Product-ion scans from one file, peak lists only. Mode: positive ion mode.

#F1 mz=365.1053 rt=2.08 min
203.0520 263
365.1042 999

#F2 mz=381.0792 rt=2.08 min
203.0527 999
204.0555 65
379.1171 22

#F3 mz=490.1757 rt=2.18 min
130.0466 90
148.0591 999
149.0627 88

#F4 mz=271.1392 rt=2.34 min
166.0940 782
184.1053 391
229.1279 999
253.1298 304
271.1408 852

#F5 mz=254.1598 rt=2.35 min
167.1168 307
194.1271 163
195.1115 999
196.1136 161
254.1619 483

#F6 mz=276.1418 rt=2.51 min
209.9770 999

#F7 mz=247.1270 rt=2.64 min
184.0957 999

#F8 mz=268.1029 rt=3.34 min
136.0597 999
136.0709 386

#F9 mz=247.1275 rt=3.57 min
156.1008 133
184.0951 999
230.1004 625

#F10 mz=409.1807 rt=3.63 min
184.0939 999
199.1177 318
208.0576 684
208.0656 346
230.0993 866
238.0698 531
256.0826 360
325.1381 624
325.1482 329
373.1640 500

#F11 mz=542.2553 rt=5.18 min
187.0704 893
213.0895 708
214.1137 946
258.1076 999
272.1248 645
284.1215 751
285.1443 592
301.1494 729
329.1359 555
329.1555 846
355.1627 708
382.1716 666

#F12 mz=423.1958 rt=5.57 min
198.1099 726
208.0574 723
238.0703 394
244.1149 999
323.1644 279
339.1571 704
369.1622 303
387.1772 557

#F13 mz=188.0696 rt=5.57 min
170.0598 999

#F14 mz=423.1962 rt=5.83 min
192.0645 149
194.0768 182
198.1100 999
200.1237 207
208.0588 659
209.0621 138
238.0682 302
244.1160 902
256.0788 253
271.1263 135
277.1505 148
323.1567 133
339.1541 674
340.1501 130
351.1547 212
369.1635 172
387.1627 143
387.1742 379

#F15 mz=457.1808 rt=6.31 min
208.0607 645
232.0952 999
238.0695 541
278.1032 744
327.1229 520
373.1395 749

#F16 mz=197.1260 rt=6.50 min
197.1226 999

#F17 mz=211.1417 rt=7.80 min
154.0686 469
183.1448 417
183.1719 300
211.1430 999

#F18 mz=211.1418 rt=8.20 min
183.1457 421
211.1422 999

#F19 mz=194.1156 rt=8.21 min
152.1049 999
176.1032 580

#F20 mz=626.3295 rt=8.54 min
181.0706 117
199.0801 121
240.1794 461
266.1596 999
267.1612 109
268.1752 104
419.2747 693
420.2767 174
420.2874 94
427.2431 132
435.2695 745
436.2711 155
443.2386 115
445.2540 659
446.2564 186
461.2481 774
462.2498 194
626.3286 826

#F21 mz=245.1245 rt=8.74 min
245.1186 806
245.1311 999

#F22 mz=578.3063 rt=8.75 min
227.0453 67
258.1202 128
286.1138 77
300.1437 650
301.1360 71
301.1460 116
328.1382 519
329.1403 79
391.2350 67
399.2122 490
400.2077 218
578.3090 999

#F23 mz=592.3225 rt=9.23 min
181.0696 46
199.0810 55
226.1631 220
252.1441 468
254.1597 44
280.1407 52
298.1480 38
300.1446 233
328.1389 248
329.1409 49
346.1497 46
387.2456 48
405.2597 967
413.2280 235
414.2298 38
417.2224 55
431.2395 999
592.3235 496

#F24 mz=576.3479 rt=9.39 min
181.0674 153
199.0772 130
227.0475 189
240.1802 339
241.1834 124
244.0739 261
266.1599 653
267.1628 231
385.2902 999
386.2925 187
393.2565 132
411.2693 860
412.2690 212
419.2747 611
420.2751 131
445.2525 646
446.2582 176
576.3464 601

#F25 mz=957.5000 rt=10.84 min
191.1779 135
217.1511 140
261.1820 364
262.1885 152
287.0701 135
419.3261 355
419.3348 157
420.3233 228
421.3352 151
421.3463 160
437.3365 999
438.3412 326
439.3486 177
439.3567 231
455.3494 958
456.3504 404
473.3573 320
613.3704 165

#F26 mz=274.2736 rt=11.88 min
256.2611 227
257.2617 55
258.0196 54
274.2733 999

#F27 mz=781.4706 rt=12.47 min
203.1780 455
217.1923 421
247.2005 322
269.0668 296
383.3276 285
423.3600 999
424.3552 444
441.3694 825

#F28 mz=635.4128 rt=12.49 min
175.1487 895
203.1800 999
423.3486 973

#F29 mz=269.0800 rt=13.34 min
151.0361 36
169.0629 34
170.0681 34
181.0602 32
182.0645 25
197.0587 34
198.0658 60
208.0476 35
210.0606 31
213.0880 197
214.0911 27
226.0596 318
227.0643 42
241.0760 27
241.0834 89
251.0699 32
254.0560 65
269.0803 999

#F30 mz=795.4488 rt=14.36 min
141.0145 301
205.1568 250
219.1661 221
245.1807 308
245.1898 399
273.2209 321
409.1602 784
421.3425 696
421.3553 354
439.3549 999
440.3522 374

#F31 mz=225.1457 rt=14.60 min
210.1237 316
225.1454 999

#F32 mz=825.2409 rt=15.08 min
188.0703 128
216.0631 180
234.0731 999
235.0793 126
287.1390 253
305.1474 252
430.0653 156
459.0693 118
547.1177 170

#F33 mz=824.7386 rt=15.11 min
188.0667 80
193.0582 62
206.0780 82
216.0632 119
234.0737 999
235.0759 125
287.1378 311
288.1389 77
305.1476 411
306.1496 83
402.1622 104
430.0625 65
459.0697 198
529.1099 59
547.1231 179
581.1301 64
615.6398 56
616.1487 54

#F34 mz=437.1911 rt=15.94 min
437.1910 999

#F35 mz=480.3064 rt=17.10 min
325.2712 999
326.2741 428

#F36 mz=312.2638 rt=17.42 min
186.1572 999
187.1609 109

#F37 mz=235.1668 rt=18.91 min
179.1033 480
235.1670 999
